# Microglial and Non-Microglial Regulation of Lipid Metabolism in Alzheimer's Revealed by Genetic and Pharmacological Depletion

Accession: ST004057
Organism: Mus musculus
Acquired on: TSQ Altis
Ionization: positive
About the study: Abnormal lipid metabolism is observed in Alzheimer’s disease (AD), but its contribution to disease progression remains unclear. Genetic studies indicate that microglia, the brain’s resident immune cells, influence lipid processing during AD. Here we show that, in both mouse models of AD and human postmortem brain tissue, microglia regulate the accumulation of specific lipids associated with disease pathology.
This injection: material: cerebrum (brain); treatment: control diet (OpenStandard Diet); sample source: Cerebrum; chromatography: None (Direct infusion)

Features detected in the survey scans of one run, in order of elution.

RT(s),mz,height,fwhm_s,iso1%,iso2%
579,609.2,2.2e5,13,-,-
580,986.9,2.6e5,16,-,-
580,643.2,2.5e5,12,-,-
580,660.5,2.5e5,7,-,-
582,984.6,2.9e5,160,-,-
582,612.4,2.5e5,14,-,-
582,964.9,2.2e5,13,-,-
582,464.3,2.1e5,38,-,-
582,642.4,2.1e5,10,-,-
582,582.1,2.0e5,12,-,-
583,952.6,2.9e5,163,96,-
583,627.1,2.8e5,10,-,-
583,644.5,2.4e5,169,-,-
584,478.3,2.8e5,59,-,-
584,936.7,2.8e5,184,-,-
584,558.4,2.6e5,207,-,-
584,628.4,2.6e5,26,-,-
586,990.7,2.9e5,17,96,-
586,429.2,2.9e5,60,-,-
586,954.6,2.8e5,17,-,-
587,980.4,2.9e5,12,-,-
588,929.6,2.7e5,9,-,-
588,561.3,2.6e5,172,-,-
588,576.4,2.1e5,26,-,-
590,615.7,2.9e5,13,-,-
590,935.6,2.6e5,144,-,-
590,614.4,2.4e5,17,-,-
590,497.2,2.2e5,16,-,-
591,973.2,2.9e5,9,-,-
591,950.5,2.9e5,160,-,-
591,928.3,2.8e5,140,-,-
591,662.5,2.7e5,176,-,-
591,988.0,2.5e5,146,-,-
591,426.2,2.5e5,59,-,-
591,352.2,2.5e5,60,-,-
592,671.4,2.8e5,202,-,-
592,923.6,2.8e5,169,-,-
592,980.7,2.7e5,147,91,-
592,977.6,2.6e5,27,-,-
592,410.2,2.4e5,60,-,-
592,586.3,2.0e5,144,-,-
592,398.2,1.9e5,10,-,-
593,443.2,2.9e5,60,-,-
593,949.5,2.8e5,148,-,-
593,658.6,2.6e5,18,-,-
593,963.6,2.6e5,132,-,-
593,619.1,2.6e5,136,-,-
593,906.2,2.5e5,12,-,-
593,568.4,2.4e5,193,-,-
593,919.2,2.2e5,132,-,-
595,909.4,2.9e5,145,-,-
595,427.2,2.8e5,60,-,-
595,894.8,2.7e5,7,-,-
595,953.4,2.4e5,141,-,-
595,921.5,2.3e5,137,-,-
595,988.8,2.2e5,140,-,-
596,989.7,2.9e5,154,-,-
596,432.2,2.7e5,60,-,-
596,938.2,2.7e5,140,-,-
596,934.5,2.6e5,144,-,-
597,460.3,2.9e5,60,-,-
597,928.6,2.8e5,136,-,-
597,998.8,2.8e5,141,-,-
597,618.4,2.8e5,161,-,-
597,658.4,2.1e5,126,-,-
597,504.3,1.7e5,164,-,-
599,639.0,2.9e5,138,-,-
599,668.5,2.8e5,142,-,-
599,939.1,2.8e5,150,90,-
599,555.3,2.7e5,169,-,-
599,965.4,2.6e5,135,-,-
599,626.5,2.6e5,14,-,-
599,585.2,2.5e5,176,-,-
599,997.7,2.2e5,132,-,-
599,462.3,2.2e5,60,-,-
600,956.7,2.7e5,171,-,-
600,602.5,2.7e5,147,-,-
600,685.2,2.7e5,146,-,-
600,999.3,2.6e5,133,-,-
600,995.0,2.3e5,138,-,-
600,590.2,2.2e5,138,-,-
601,952.4,2.8e5,136,-,-
601,906.9,2.7e5,131,-,-
601,878.9,2.5e5,132,-,-
601,993.1,2.5e5,126,-,-
601,592.3,2.3e5,148,-,-
722,911.4,2.8e5,135,-,-
722,976.7,2.7e5,132,-,-
722,966.7,2.5e5,165,-,-
722,981.4,2.5e5,149,-,-
722,541.4,2.1e5,125,-,-
723,546.4,2.5e5,131,-,-
723,911.9,2.3e5,4,-,-
724,974.4,2.7e5,45,-,-
725,901.4,2.8e5,138,-,-
725,958.1,2.8e5,127,-,-
725,677.7,2.7e5,5,-,-
725,678.7,2.6e5,127,-,-
725,952.0,2.6e5,128,-,-
725,907.8,2.3e5,5,-,-
726,658.2,2.7e5,8,-,-
726,931.1,2.6e5,6,-,-
726,967.3,2.4e5,127,-,-
726,664.3,2.4e5,138,-,-
726,961.8,2.4e5,7,-,-
727,922.2,2.8e5,130,-,-
727,953.7,2.7e5,14,-,-
727,617.9,2.5e5,8,-,-
727,948.2,2.5e5,5,-,-
727,703.7,2.4e5,4,-,-
727,642.8,1.9e5,14,-,-
728,729.0,2.7e5,16,-,-
728,912.2,2.7e5,5,-,-
728,931.8,2.6e5,129,-,-
728,935.8,2.5e5,16,-,-
728,589.7,2.3e5,10,-,-
728,955.1,2.0e5,14,-,-
728,643.9,1.7e5,11,-,-
728,650.7,1.6e5,8,-,-
729,979.2,2.8e5,12,-,-
729,615.9,2.6e5,22,-,-
729,565.1,2.4e5,11,-,-
729,582.9,2.2e5,9,-,-
729,959.2,2.1e5,7,-,-
730,925.7,2.8e5,149,-,-
730,649.2,2.7e5,142,-,-
730,613.2,2.7e5,9,-,-
730,581.3,2.5e5,234,-,-
730,714.3,2.5e5,14,-,-
730,975.8,2.3e5,12,-,-
730,636.5,1.7e5,12,-,-
731,990.3,2.5e5,21,-,-
731,567.8,2.3e5,16,-,-
731,657.1,2.2e5,12,-,-
731,609.9,2.1e5,19,-,-
732,880.2,2.9e5,135,-,-
732,906.5,2.5e5,11,-,-
733,648.0,2.2e5,21,-,-
733,610.4,2.2e5,173,-,-
734,916.3,2.4e5,6,-,-
735,831.1,2.9e5,10,-,-
735,948.9,2.8e5,7,-,-
735,952.0,2.7e5,24,-,-
735,666.1,2.5e5,14,-,-
735,920.3,2.5e5,154,-,-
735,608.5,2.4e5,5,-,-
735,984.0,2.3e5,9,-,-
736,917.6,2.8e5,169,-,-
736,655.1,2.8e5,9,-,-
736,921.7,2.6e5,18,-,-
736,614.7,2.5e5,18,-,-
736,652.2,2.4e5,7,-,-
736,883.4,2.3e5,8,-,-
736,564.3,2.2e5,154,-,-
737,563.0,2.1e5,10,-,-
737,620.5,2.1e5,145,-,-
737,622.8,1.5e5,8,-,-
738,921.2,2.6e5,14,-,-
738,619.7,2.2e5,12,-,-
738,609.1,2.2e5,10,-,-
738,992.8,2.2e5,13,-,-
739,927.1,2.8e5,8,-,-
739,643.3,2.8e5,164,-,-
739,873.1,2.7e5,144,-,-
739,954.0,2.5e5,23,-,-
739,656.1,2.3e5,12,-,-
740,596.9,2.9e5,14,-,-
740,905.2,2.7e5,11,-,-
740,671.9,2.6e5,19,-,-
740,557.2,2.5e5,174,-,-
740,995.2,2.4e5,14,-,-
740,626.0,2.3e5,7,-,-
740,512.2,1.9e5,37,-,-
740,570.9,1.7e5,8,-,-
741,619.2,2.9e5,17,-,-
741,612.4,2.8e5,162,-,-
741,925.0,2.8e5,170,-,-
741,576.1,2.6e5,6,-,-
741,974.9,2.6e5,154,-,-
741,977.8,2.5e5,33,-,-
741,590.0,2.5e5,12,-,-
741,940.1,2.4e5,16,-,-
741,625.7,2.2e5,8,-,-
741,919.9,2.1e5,13,-,-
741,556.0,1.6e5,12,-,-
741,608.1,1.5e5,6,-,-
742,960.1,2.7e5,147,-,-
742,992.1,2.6e5,20,-,-
742,534.3,2.6e5,173,-,-
742,967.2,2.6e5,9,-,-
742,586.1,1.7e5,8,-,-
743,997.3,2.8e5,159,-,-
743,982.3,2.8e5,19,-,-
743,901.5,2.5e5,9,-,-
743,911.3,2.5e5,26,-,-
744,998.9,2.7e5,23,-,-
744,668.1,2.1e5,5,-,-
745,983.4,2.9e5,19,-,-
745,668.8,2.7e5,6,-,-
745,909.1,1.9e5,11,-,-
